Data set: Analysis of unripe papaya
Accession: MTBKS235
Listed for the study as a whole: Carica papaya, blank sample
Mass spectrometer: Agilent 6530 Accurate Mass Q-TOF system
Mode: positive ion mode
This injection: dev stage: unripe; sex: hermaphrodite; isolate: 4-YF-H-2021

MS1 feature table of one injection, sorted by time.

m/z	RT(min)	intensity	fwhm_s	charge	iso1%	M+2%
153.949	0.19	1.2e3	16	-	-	-
223.987	0.22	2.1e3	8	-	-	-
153.033	0.22	1.2e3	7	-	-	-
182.975	0.23	2.5e3	12	-	-	-
182.975	0.29	1.9e3	4	-	-	-
153.031	0.36	1.4e3	14	-	-	-
182.973	0.37	2.0e3	5	-	-	-
214.910	0.40	1.4e3	7	-	-	-
214.913	0.42	1.2e3	13	-	-	-
223.987	0.45	2.3e3	25	-	-	-
182.976	0.45	2.2e3	15	-	-	-
130.964	0.52	1.7e3	10	-	-	-
129.020	0.59	1.2e3	3	-	-	-
214.909	0.59	1.2e3	4	-	-	-
142.999	0.60	2.5e3	15	-	-	-
214.913	0.67	1.4e3	5	-	-	-
128.953	0.67	1.2e3	5	-	-	-
142.959	0.68	1.3e3	11	-	-	-
142.960	0.71	1.3e3	20	-	-	-
149.954	0.71	2.8e3	3	-	-	-
140.952	0.73	2.2e3	16	-	-	-
223.990	0.75	1.8e3	2	-	-	-
151.949	0.75	1.8e3	24	-	-	-
128.951	0.80	1.4e3	6	-	-	-
153.948	0.80	1.2e3	13	-	-	-
154.965	0.81	1.4e3	22	-	-	-
139.963	0.81	1.2e3	9	-	-	-
214.911	0.82	1.3e3	13	-	-	-
182.975	0.84	2.1e3	6	-	-	-
128.951	0.86	1.7e3	11	-	-	-
142.999	0.88	2.5e3	19	-	-	-
182.976	0.89	1.9e3	5	-	-	-
130.964	0.90	1.8e3	15	-	-	-
223.987	0.98	1.9e3	22	-	-	-
149.951	1.00	3.0e3	25	-	-	-
255.937	1.06	1.5e3	7	-	-	-
143.001	1.09	2.3e3	9	-	-	-
151.948	1.11	1.5e3	2	-	-	-
223.990	1.14	1.8e3	1	-	-	-
149.954	1.15	2.2e3	2	-	-	-
128.952	1.15	1.3e3	5	-	-	-
96.961	1.16	1.7e3	40	-	-	-
182.971	1.17	1.9e3	1	-	-	-
153.947	1.19	1.3e3	3	-	-	-
152.036	1.23	1.2e3	12	-	-	-
182.976	1.24	1.7e3	5	-	-	-
149.952	1.27	2.9e3	26	-	-	-
255.937	1.27	1.4e3	7	-	-	-
223.989	1.27	2.0e3	6	-	-	-
128.950	1.28	1.4e3	8	-	-	-
151.947	1.29	1.3e3	4	-	-	-
152.037	1.30	1.3e3	3	-	-	-
130.964	1.31	2.0e3	5	-	-	-
140.953	1.31	1.5e3	16	-	-	-
158.001	1.36	2.3e3	24	-	-	-
128.953	1.37	1.3e3	4	-	-	-
182.974	1.39	1.6e3	2	-	-	-
128.950	1.42	1.3e3	4	-	-	-
168.049	1.45	3.0e3	8	-	-	-
182.976	1.45	2.0e3	3	-	-	-
255.936	1.45	1.3e3	3	-	-	-
128.952	1.47	1.3e3	5	-	-	-
470.263	1.48	1.4e3	2	-	-	-
96.961	1.50	1.7e3	11	-	-	-
140.951	1.54	2.2e3	8	-	-	-
130.964	1.56	1.6e3	5	-	-	-
129.137	1.57	1.3e3	3	-	-	-
255.938	1.57	2.8e3	2	-	-	-
470.268	1.58	2.6e3	7	1	25	-
140.955	1.58	1.7e3	2	-	-	-
154.965	1.60	1.2e3	3	-	-	-
269.946	1.61	3.5e3	2	-	-	-
272.949	1.61	3.0e3	2	-	-	-
309.221	1.61	1.2e3	3	-	-	-
412.920	1.61	2.6e3	1	-	-	-
121.050	1.62	1.4e3	1	-	-	-
199.993	1.62	1.2e3	2	-	-	-
642.875	1.62	2.4e3	1	-	-	-
140.963	1.62	2.0e3	2	-	-	-
413.212	1.63	3.4e3	7	-	-	-
469.916	1.63	1.4e3	2	-	-	-
314.920	1.63	3.3e3	6	-	-	-
527.898	1.63	1.8e3	2	-	-	-
216.913	1.63	1.4e3	7	-	-	-
498.908	1.64	3.3e3	5	-	-	-
326.989	1.64	2.2e3	6	-	-	-
527.902	1.64	2.0e3	4	-	-	-
130.024	1.64	1.8e3	2	-	-	-
657.856	1.64	1.6e3	5	-	-	-
528.889	1.64	1.6e3	3	-	-	-
412.924	1.64	4.1e3	4	-	-	-
244.001	1.64	3.1e3	2	-	-	-
284.927	1.64	3.0e3	6	-	-	-
540.881	1.64	2.9e3	5	-	-	-
186.960	1.64	2.7e3	7	-	-	-
354.967	1.64	2.5e3	6	-	-	-
338.919	1.64	2.3e3	2	-	-	-
144.003	1.64	1.9e3	8	-	-	-
626.871	1.64	1.6e3	4	-	-	-
401.906	1.64	1.6e3	5	-	-	-
387.925	1.64	1.6e3	5	-	-	-
311.970	1.64	1.4e3	5	-	-	-
585.890	1.64	1.4e3	6	-	-	-
658.859	1.64	1.3e3	3	-	-	-
599.869	1.64	1.3e3	4	-	-	-
644.863	1.64	1.2e3	4	-	-	-
641.881	1.64	4.0e3	4	-	-	-
399.907	1.64	3.6e3	5	-	-	-
497.912	1.64	3.0e3	4	-	-	-
427.917	1.64	2.9e3	3	-	-	-
524.902	1.64	2.8e3	5	-	-	-
525.903	1.64	2.6e3	5	-	-	-
229.002	1.64	2.1e3	5	-	-	-
541.883	1.64	2.0e3	5	-	-	-
450.903	1.64	1.8e3	6	-	-	-
370.954	1.64	1.7e3	6	-	-	-
244.995	1.64	1.7e3	1	-	-	-
452.904	1.64	1.6e3	6	-	-	-
424.956	1.65	3.9e3	5	-	-	-
108.962	1.65	3.5e3	6	-	-	-
167.012	1.65	3.5e3	7	-	-	-
496.908	1.65	3.2e3	5	-	-	-
642.876	1.65	3.0e3	3	-	-	-
656.861	1.65	2.9e3	5	-	-	-
512.886	1.65	2.6e3	5	-	-	-
353.946	1.65	2.4e3	5	-	-	-
468.909	1.65	2.2e3	5	-	-	-
499.911	1.65	1.7e3	3	-	-	-
598.870	1.65	1.6e3	4	2	38	-
328.983	1.65	1.5e3	6	-	-	-
355.962	1.65	1.4e3	4	-	-	-
402.903	1.65	1.4e3	5	1	32	-
543.880	1.65	1.3e3	5	-	-	-
267.929	1.65	1.3e3	5	-	-	-
285.926	1.65	1.2e3	5	-	-	-
639.883	1.65	4.0e3	5	-	-	-
442.965	1.65	3.8e3	5	1	45	-
386.925	1.65	3.4e3	6	-	-	-
222.940	1.65	3.0e3	7	-	-	-
270.027	1.65	2.9e3	6	-	-	-
428.903	1.65	2.8e3	5	-	-	-
140.966	1.65	2.6e3	4	-	-	-
583.891	1.65	2.3e3	5	-	-	-
556.871	1.65	2.1e3	5	1	56	64
265.930	1.65	2.0e3	7	-	-	-
301.045	1.65	1.9e3	6	1	32	-
582.892	1.65	1.9e3	5	2	44	-
309.973	1.65	1.8e3	7	-	-	-
610.884	1.65	1.6e3	5	-	-	-
611.888	1.65	1.6e3	5	-	-	-
627.871	1.65	1.3e3	5	-	-	-
628.866	1.65	1.3e3	5	-	-	-
416.880	1.65	1.3e3	7	-	-	-
671.848	1.65	1.2e3	5	-	-	-
298.941	1.66	4.1e3	7	-	-	-
186.067	1.66	4.0e3	7	-	-	-
411.924	1.66	3.4e3	6	-	-	-
156.049	1.66	3.0e3	6	-	-	-
442.880	1.66	2.9e3	5	-	-	-
514.885	1.66	2.6e3	5	-	-	-
263.934	1.66	2.3e3	3	-	-	-
413.915	1.66	2.2e3	5	-	-	-
339.965	1.66	2.1e3	6	-	-	-
655.863	1.66	1.9e3	4	-	-	-
500.904	1.66	1.9e3	4	-	-	-
129.980	1.66	1.6e3	7	-	-	-
271.027	1.66	1.5e3	4	-	-	-
310.974	1.66	1.3e3	4	-	-	-
339.961	1.66	2.4e3	6	-	-	-
542.880	1.66	2.4e3	5	-	-	-
470.912	1.66	2.3e3	2	1	45	35
654.861	1.66	2.3e3	5	-	-	-
300.045	1.66	2.1e3	5	-	-	-
513.889	1.66	2.1e3	5	-	-	-
643.874	1.66	2.0e3	4	-	-	-
285.030	1.66	2.0e3	4	-	-	-
154.035	1.66	1.8e3	9	-	-	-
258.983	1.66	1.7e3	6	-	-	-
613.886	1.66	1.5e3	4	-	-	-
610.890	1.66	1.5e3	3	-	-	-
88.952	1.66	1.4e3	5	-	-	-
254.942	1.66	1.3e3	4	-	-	-
336.922	1.67	3.2e3	5	-	-	-
187.064	1.67	3.0e3	7	-	-	-
257.979	1.67	2.5e3	6	-	-	-
414.894	1.67	2.5e3	4	-	-	-
584.891	1.67	2.1e3	5	-	-	-
528.881	1.67	2.0e3	2	1	46	-
201.043	1.67	2.0e3	6	-	-	-
370.960	1.67	1.9e3	7	-	-	-
484.892	1.67	1.5e3	4	-	-	-
441.968	1.67	3.2e3	5	-	-	-
271.946	1.67	3.2e3	3	-	-	-
234.180	1.67	2.8e3	6	-	-	-
328.898	1.67	2.5e3	3	-	-	-
139.972	1.67	2.2e3	5	-	-	-
612.888	1.67	2.0e3	5	-	-	-
115.021	1.67	1.9e3	3	-	-	-
469.914	1.67	1.7e3	3	-	-	-
154.965	1.67	1.7e3	8	-	-	-
